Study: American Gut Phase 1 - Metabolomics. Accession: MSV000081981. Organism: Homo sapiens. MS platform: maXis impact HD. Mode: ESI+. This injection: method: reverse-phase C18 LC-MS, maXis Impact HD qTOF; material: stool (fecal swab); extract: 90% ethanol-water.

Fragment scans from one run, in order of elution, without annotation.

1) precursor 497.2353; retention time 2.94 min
131.8276 (1), 132.0817 (1), 139.8531 (1), 174.0774 (1), 233.0721 (1), 237.1148 (1), 249.1159 (1), 334.1813 (1), 352.1637 (1), 393.2092 (1), 437.2388 (2), 495.1531 (1), 495.2392 (16), 495.2951 (1), 497.2359 (100)

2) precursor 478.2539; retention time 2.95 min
89.0593 (33), 133.0856 (37), 177.1118 (21), 221.1381 (8), 249.1173 (31), 265.1649 (5), 415.2530 (3), 459.2801 (100), 460.2838 (23), 461.2856 (5), 476.3068 (55)

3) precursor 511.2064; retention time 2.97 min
145.0157 (3), 163.0262 (4), 177.0427 (1), 189.0434 (5), 205.0181 (1), 207.0550 (7), 208.0609 (1), 221.0722 (1), 222.0171 (1), 233.0704 (6), 234.0720 (2), 247.0857 (1), 248.0341 (1), 251.0803 (7), 252.0856 (1), 259.0787 (1), 265.0923 (2), 277.0952 (6), 278.0965 (1), 291.1103 (1), 293.0700 (1), 321.1215 (2), 335.1358 (1), 336.0822 (1), 337.0886 (1), 365.1516 (1), 379.1638 (1), 381.1205 (1), 409.1727 (3), 423.1870 (1), 424.1365 (1), 451.2139 (3), 453.2029 (1), 469.1699 (1), 509.2195 (13), 511.2065 (100)

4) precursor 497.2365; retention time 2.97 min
437.2365 (12), 438.2418 (3), 495.2416 (100), 497.2389 (21)

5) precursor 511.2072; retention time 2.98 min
393.2085 (4), 451.2139 (17), 452.2148 (4), 509.2209 (100), 511.2090 (29)

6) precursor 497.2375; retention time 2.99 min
437.2360 (10), 495.2412 (100), 497.2384 (18)

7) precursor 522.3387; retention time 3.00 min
89.0593 (44), 133.0856 (48), 134.0889 (3), 177.1119 (22), 221.1378 (9), 265.1642 (5), 271.1306 (32), 309.1903 (4), 459.2794 (3), 503.3066 (100), 504.3098 (21), 505.3123 (6), 520.3331 (87), 522.3391 (4)

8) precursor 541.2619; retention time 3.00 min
86.0960 (1), 497.2263 (1), 541.2614 (100)

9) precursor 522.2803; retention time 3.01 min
89.0592 (34), 133.0856 (40), 177.1119 (23), 221.1383 (8), 265.1648 (5), 271.1302 (37), 309.1909 (4), 459.2801 (3), 503.3063 (100), 504.3102 (24), 505.3109 (5), 520.3332 (90)

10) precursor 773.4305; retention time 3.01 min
249.1177 (4), 271.1307 (100), 272.1338 (6), 522.2803 (12), 522.7830 (5)

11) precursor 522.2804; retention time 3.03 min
89.0592 (36), 133.0856 (39), 177.1118 (22), 221.1376 (8), 265.1634 (5), 271.1304 (39), 309.1902 (4), 503.3062 (100), 504.3098 (22), 505.3120 (5), 520.3328 (88)

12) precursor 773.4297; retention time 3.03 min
249.1175 (4), 271.1307 (100), 272.1330 (6), 522.2814 (11), 522.7815 (6)

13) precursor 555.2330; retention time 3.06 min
187.0867 (3), 207.0539 (3), 233.0695 (4), 277.0970 (4), 437.2370 (5), 495.2405 (17), 513.1966 (3), 553.2463 (100), 555.2349 (85)

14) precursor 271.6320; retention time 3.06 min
89.0608 (5), 139.0511 (14), 145.0167 (26), 152.0582 (5), 161.0650 (24), 163.0276 (18), 174.0712 (12), 181.0437 (6), 183.0788 (6), 189.0432 (26), 196.0853 (15), 205.0908 (14), 207.0533 (35), 218.0983 (6), 227.1039 (38), 233.0697 (36), 234.0710 (4), 249.1163 (100), 251.0791 (28)

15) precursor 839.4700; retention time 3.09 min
271.1311 (4), 293.1436 (100), 294.1458 (7), 566.3075 (13), 566.8103 (7)

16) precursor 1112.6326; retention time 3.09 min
271.1317 (3), 293.1437 (100), 294.1474 (7), 566.3062 (23), 566.8091 (11), 567.3088 (5)

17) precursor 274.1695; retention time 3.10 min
80.0544 (22), 87.0433 (3), 89.0594 (100), 90.0616 (4), 102.0673 (28), 107.0700 (3), 111.0724 (3), 124.0808 (27), 133.0856 (76), 134.0887 (10), 146.0944 (8), 155.0987 (16), 168.1072 (4), 177.1123 (28), 178.1164 (3), 199.1228 (4), 221.1365 (4)

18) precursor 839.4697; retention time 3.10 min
271.1322 (3), 293.1439 (100), 294.1472 (6), 566.3072 (12), 566.8102 (8)

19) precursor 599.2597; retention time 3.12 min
143.9900 (1), 163.0298 (1), 189.0432 (6), 203.0557 (1), 207.0547 (5), 221.0679 (1), 233.0724 (7), 238.7952 (1), 248.0343 (1), 251.0807 (5), 265.0988 (1), 275.0532 (2), 277.0974 (4), 278.1036 (1), 291.1057 (1), 293.0688 (2), 293.1463 (6), 303.1148 (2), 307.0866 (1), 317.7654 (1), 321.1341 (1), 336.0847 (3), 347.1421 (1), 351.1093 (1), 380.1117 (1), 381.1178 (3), 409.1789 (1), 425.1459 (2), 467.2141 (1), 469.1699 (2), 497.2284 (2), 512.1964 (2), 513.1874 (1), 557.2336 (3), 597.2623 (2), 599.2606 (100)

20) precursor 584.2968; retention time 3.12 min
525.2892 (54), 526.2892 (16), 584.2976 (100)

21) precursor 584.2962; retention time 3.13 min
315.1579 (3), 525.2879 (57), 526.2905 (12), 527.2925 (5), 584.2969 (100)

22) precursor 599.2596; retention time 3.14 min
138.0343 (3), 163.0289 (5), 189.0450 (9), 207.0547 (3), 226.0833 (3), 233.0711 (5), 251.0792 (4), 277.0938 (5), 293.0711 (3), 293.1447 (11), 301.1320 (7), 307.1675 (3), 315.1595 (4), 323.1437 (13), 324.1483 (5), 325.1445 (6), 425.1441 (3), 469.1786 (6), 481.2650 (7), 512.2042 (3), 513.1891 (4), 539.2682 (13), 540.2698 (3), 597.2712 (84), 597.3595 (3), 599.2606 (100)

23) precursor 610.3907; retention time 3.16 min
87.0435 (4), 89.0590 (42), 133.0854 (44), 134.0893 (3), 177.1118 (16), 221.1379 (4), 315.1569 (53), 315.6581 (16), 316.1591 (4), 591.3584 (49), 592.3615 (12), 593.3644 (3), 608.3852 (100), 610.3896 (7)

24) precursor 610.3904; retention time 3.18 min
87.0435 (3), 89.0592 (31), 133.0856 (33), 177.1117 (13), 221.1377 (4), 315.1564 (19), 315.6590 (6), 591.3589 (50), 592.3615 (14), 593.3638 (3), 608.3857 (100), 610.3891 (7)

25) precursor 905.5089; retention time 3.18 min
315.1569 (100), 315.6585 (28), 316.1592 (7), 610.3347 (16), 610.8360 (8), 611.3359 (3)

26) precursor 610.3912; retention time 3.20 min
87.0437 (3), 89.0592 (28), 133.0857 (30), 177.1119 (12), 221.1376 (3), 315.1567 (3), 591.3593 (46), 592.3615 (13), 608.3851 (100), 610.3901 (7)

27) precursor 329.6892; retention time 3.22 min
89.0591 (100), 90.0626 (5), 133.0856 (64), 144.0772 (66), 166.0892 (62), 175.0957 (4), 177.1117 (29), 188.1030 (27), 210.1152 (10), 221.1398 (11), 265.1664 (3), 283.1740 (3), 329.6846 (4)

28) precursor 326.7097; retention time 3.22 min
80.0545 (6), 87.0441 (4), 89.0590 (100), 102.0678 (11), 107.0694 (4), 124.0792 (6), 131.0687 (4), 133.0854 (74), 136.0769 (4), 144.0765 (22), 146.0933 (6), 155.0997 (16), 164.0706 (19), 165.0735 (4), 166.0908 (22), 177.1120 (37), 178.1155 (5), 182.0802 (21), 188.1041 (9), 199.1247 (9), 221.1394 (10), 318.2011 (7)

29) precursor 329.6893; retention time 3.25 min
87.0442 (3), 89.0592 (100), 90.0626 (5), 122.0636 (5), 133.0855 (55), 134.0882 (4), 144.0770 (60), 166.0903 (48), 177.1118 (24), 178.1137 (4), 188.1033 (30), 210.1168 (11), 221.1384 (11), 232.1284 (3), 265.1652 (3), 283.1751 (5), 329.6846 (3)

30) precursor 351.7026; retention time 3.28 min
89.0591 (100), 90.0630 (5), 133.0856 (59), 134.0913 (5), 144.0771 (65), 166.0900 (60), 177.1117 (29), 178.1152 (5), 188.1038 (36), 210.1178 (11), 221.1390 (9), 232.1304 (8), 254.1431 (3)

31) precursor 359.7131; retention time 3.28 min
89.0595 (100), 133.0851 (68), 134.0884 (6), 144.0776 (32), 145.0179 (20), 161.0652 (10), 163.0285 (22), 166.0905 (51), 174.0717 (7), 177.1116 (31), 181.0370 (7), 183.0786 (10), 188.1020 (39), 189.0438 (19), 196.0867 (16), 207.0532 (29), 210.1165 (33), 218.0996 (20), 221.1384 (7), 225.0633 (5), 232.1304 (10), 233.0701 (43), 240.1131 (16), 251.0788 (33), 254.1467 (7), 262.1264 (19), 277.0958 (33), 315.1614 (10), 321.1254 (15), 337.1704 (56), 337.6726 (22), 340.7140 (6), 351.2035 (27), 351.7012 (12), 352.2033 (5)

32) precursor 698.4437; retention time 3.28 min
87.0437 (3), 89.0592 (26), 133.0853 (26), 177.1121 (10), 359.1834 (9), 359.6846 (3), 679.4107 (28), 680.4144 (9), 696.4377 (100), 698.4439 (10)

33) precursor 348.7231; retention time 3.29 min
80.0542 (8), 87.0438 (5), 89.0592 (100), 102.0673 (11), 124.0807 (11), 133.0856 (87), 134.0894 (3), 144.0771 (19), 146.0936 (7), 155.0991 (25), 166.0900 (19), 177.1121 (54), 178.1158 (3), 188.1030 (10), 199.1257 (17), 210.1152 (4), 221.1386 (20), 243.1528 (4), 265.1646 (4), 340.2104 (12), 340.7114 (4)

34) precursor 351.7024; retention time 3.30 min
87.0432 (3), 89.0592 (100), 90.0629 (6), 122.0642 (3), 133.0855 (53), 134.0888 (4), 144.0768 (57), 166.0902 (56), 175.0968 (3), 177.1125 (27), 188.1037 (30), 210.1163 (13), 221.1390 (10), 232.1293 (6), 283.1753 (3), 351.7000 (3)

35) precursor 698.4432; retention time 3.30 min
87.0437 (3), 89.0593 (22), 133.0855 (25), 177.1123 (11), 359.1841 (12), 359.6843 (4), 679.4111 (29), 680.4148 (9), 696.4377 (100), 698.4435 (9)

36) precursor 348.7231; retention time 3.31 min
80.0544 (7), 87.0432 (4), 89.0592 (100), 90.0625 (4), 102.0670 (10), 124.0801 (13), 131.0698 (4), 133.0855 (91), 134.0884 (5), 144.0771 (20), 146.0941 (8), 155.0991 (26), 164.1052 (3), 166.0897 (20), 168.1076 (4), 175.0968 (3), 177.1124 (60), 178.1153 (3), 188.1031 (13), 199.1260 (16), 210.1163 (4), 221.1388 (22), 232.1280 (3), 243.1519 (5), 265.1661 (6), 340.2102 (16), 340.7128 (4)

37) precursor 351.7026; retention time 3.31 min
89.0592 (100), 90.0627 (6), 131.0693 (3), 133.0856 (62), 134.0889 (7), 144.0767 (69), 166.0901 (65), 177.1116 (34), 178.1174 (6), 188.1040 (33), 210.1168 (12), 221.1382 (11), 232.1301 (5), 254.1438 (3), 265.1634 (4), 283.1759 (5)

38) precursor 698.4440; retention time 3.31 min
87.0436 (4), 89.0593 (30), 133.0856 (28), 177.1118 (12), 359.1826 (7), 679.4111 (27), 680.4138 (9), 696.4376 (100), 698.4432 (9)

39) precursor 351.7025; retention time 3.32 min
87.0429 (3), 89.0592 (100), 90.0621 (5), 133.0857 (58), 134.0888 (6), 144.0769 (54), 166.0904 (59), 177.1117 (26), 178.1148 (4), 188.1032 (29), 210.1167 (14), 221.1372 (9), 232.1300 (4), 283.1709 (4)

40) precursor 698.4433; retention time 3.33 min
87.0436 (3), 89.0590 (22), 133.0854 (27), 177.1125 (10), 679.4113 (28), 680.4147 (9), 696.4374 (100), 698.4439 (9)
